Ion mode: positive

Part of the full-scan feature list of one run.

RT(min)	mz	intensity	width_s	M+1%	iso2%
2.69	852.864	7.1e3	2	67	-
2.69	829.996	6.5e3	2	-	-
2.69	563.591	5.6e3	2	93	-
2.70	793.182	1.4e4	2	-	-
2.70	147.091	1.2e4	4	-	-
2.70	792.989	1.1e4	3	-	-
2.70	446.235	9.6e3	3	-	-
2.70	552.269	8.0e3	5	38	-
2.70	957.450	7.8e3	2	-	-
2.70	557.091	7.0e3	2	52	-
2.70	904.828	6.1e3	2	-	-
2.70	627.302	5.7e3	1	-	-
2.70	905.030	5.6e3	3	-	-
2.70	990.974	5.3e3	2	110	-
2.70	947.962	3.9e4	2	-	-
2.70	766.364	3.7e4	2	20	-
2.70	766.760	2.9e4	2	-	-
2.70	328.653	2.6e4	2	31	-
2.70	766.964	2.0e4	2	-	-
2.70	957.948	2.0e4	2	-	-
2.70	958.200	2.0e4	2	-	-
2.70	766.164	1.9e4	2	-	-
2.70	328.903	1.7e4	2	-	-
2.70	793.385	1.4e4	2	-	-
2.70	763.368	1.4e4	2	-	-
2.70	787.372	1.4e4	2	49	-
2.70	830.396	1.3e4	2	-	-
2.70	450.509	1.3e4	2	-	-
2.70	830.597	1.2e4	3	-	-
2.70	373.840	1.2e4	2	-	-
2.70	830.196	1.1e4	2	-	-
2.70	638.972	1.1e4	2	-	-
2.70	638.805	1.1e4	2	81	-
2.70	830.800	9.7e3	2	-	-
2.70	787.118	8.4e3	2	141	-
2.70	575.298	8.1e3	2	-	-
2.70	953.709	7.7e3	2	-	-
2.70	630.103	7.5e3	2	-	-
2.70	873.423	6.1e3	3	-	-
2.70	793.788	6.1e3	2	-	-
2.70	958.700	5.9e3	2	-	-
2.70	770.953	5.5e3	2	-	-
2.70	873.183	5.4e3	2	-	-
2.71	656.298	1.3e4	2	-	-
2.71	958.451	1.1e4	2	-	-
2.71	793.585	8.6e3	3	-	-
2.71	953.956	8.0e3	2	-	-
2.71	318.200	7.6e3	2	-	-
2.71	763.568	7.4e3	2	-	-
2.71	763.164	7.2e3	2	-	-
2.71	915.201	7.1e3	2	82	-
2.71	763.763	5.8e3	2	-	-
2.71	774.554	6.0e3	1	-	-
2.71	755.570	5.9e3	2	-	-
2.71	232.927	5.7e3	5	-	-
2.72	749.375	2.6e4	2	-	-
2.72	511.762	2.0e4	3	33	-
2.72	749.121	1.5e4	2	131	-
2.72	486.585	1.5e4	2	-	-
2.72	583.702	1.4e4	3	-	-
2.72	749.877	1.0e4	2	-	-
2.72	486.415	8.6e3	2	-	-
2.72	698.368	6.8e3	2	-	-
2.72	668.854	6.6e3	2	-	-
2.72	584.099	6.4e3	2	-	-
2.72	516.307	3.4e4	2	49	-
2.72	511.508	2.1e4	2	67	-
2.72	573.306	1.9e4	2	50	-
2.72	681.670	1.3e4	2	105	-
2.72	583.901	1.1e4	2	-	-
2.72	364.184	9.0e3	3	-	-
2.72	640.333	8.0e3	4	44	-
2.73	578.807	3.0e4	2	71	-
2.73	457.787	1.3e4	2	55	-
2.73	320.725	8.3e3	2	-	-
2.73	354.199	7.1e3	2	-	-
2.73	398.853	6.0e3	1	-	-
2.73	492.267	3.2e4	2	47	-
2.73	622.801	3.2e4	2	58	-
2.73	591.810	2.5e4	2	61	-
2.73	620.317	2.5e4	3	86	-
2.73	737.392	1.9e4	2	73	-
2.73	201.123	1.3e4	2	-	-
2.73	504.581	1.1e4	3	91	-
2.73	386.168	1.1e4	2	-	-
2.73	407.525	1.0e4	2	-	-
2.73	428.183	8.1e3	2	64	-
2.73	927.337	6.7e3	2	-	-
2.73	623.797	6.3e3	2	-	-
2.73	639.301	5.8e3	3	-	-
2.73	378.691	5.4e3	2	-	-
2.74	478.487	3.9e4	2	29	-
2.74	478.237	3.8e4	2	49	-
2.74	409.182	2.6e4	2	-	-
2.74	426.533	1.8e4	2	58	-
2.74	663.316	6.2e3	2	-	-
2.74	447.568	3.9e4	2	62	-
2.74	637.317	1.7e4	2	98	-
2.74	670.842	1.4e4	2	73	-
2.74	506.268	1.3e4	3	65	-
